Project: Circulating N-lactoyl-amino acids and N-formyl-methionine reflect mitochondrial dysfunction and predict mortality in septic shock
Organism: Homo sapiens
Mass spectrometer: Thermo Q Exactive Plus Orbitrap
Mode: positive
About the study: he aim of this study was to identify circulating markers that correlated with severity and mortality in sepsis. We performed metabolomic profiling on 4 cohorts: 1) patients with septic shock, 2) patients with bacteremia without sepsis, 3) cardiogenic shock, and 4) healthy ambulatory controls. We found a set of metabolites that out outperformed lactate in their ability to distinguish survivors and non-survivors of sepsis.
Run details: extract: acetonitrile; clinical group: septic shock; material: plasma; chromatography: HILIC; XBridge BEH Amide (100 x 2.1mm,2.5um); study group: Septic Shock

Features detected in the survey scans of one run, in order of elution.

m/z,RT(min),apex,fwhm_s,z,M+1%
115.075,1.40,3.7e5,7,-,-
90.091,1.43,1.2e6,6,-,-
72.081,1.43,7.9e5,5,-,-
208.191,1.44,1.8e6,3,-,-
207.057,1.44,1.5e6,3,-,-
96.044,1.44,1.3e6,5,-,-
235.180,1.44,1.1e6,3,-,-
146.980,1.44,9.9e5,5,-,-
295.042,1.44,9.5e5,5,-,-
215.085,1.44,9.3e5,3,-,-
297.242,1.44,9.1e5,5,-,-
254.009,1.44,8.7e5,5,-,-
412.052,1.44,7.8e5,3,-,-
169.097,1.44,5.3e5,7,-,-
185.115,1.44,4.7e5,5,-,-
299.258,1.44,3.7e5,3,-,-
86.096,1.44,3.7e5,6,-,-
207.102,1.46,1.6e6,3,-,-
149.071,1.46,1.5e6,5,-,-
180.048,1.46,1.3e6,5,-,-
168.102,1.46,1.3e6,5,-,-
90.064,1.46,1.1e6,5,-,-
408.044,1.46,1.0e6,3,-,-
136.076,1.46,8.8e5,6,-,-
89.840,1.46,7.9e5,3,-,-
166.086,1.46,5.5e5,12,-,-
368.104,1.46,5.0e5,5,-,-
150.091,1.46,5.0e5,8,-,-
108.044,1.46,3.8e5,7,-,-
142.123,1.46,3.4e5,6,-,-
872.651,1.46,3.0e5,6,-,-
130.086,1.46,2.7e5,5,-,-
179.027,1.46,2.5e5,7,-,-
183.102,1.46,1.9e5,10,-,-
122.096,1.46,1.9e5,5,-,-
280.100,1.46,1.8e5,14,-,-
169.085,1.46,1.4e5,7,-,-
182.081,1.48,1.5e6,9,-,-
149.117,1.48,1.5e6,6,-,-
830.568,1.48,1.2e6,6,1,49
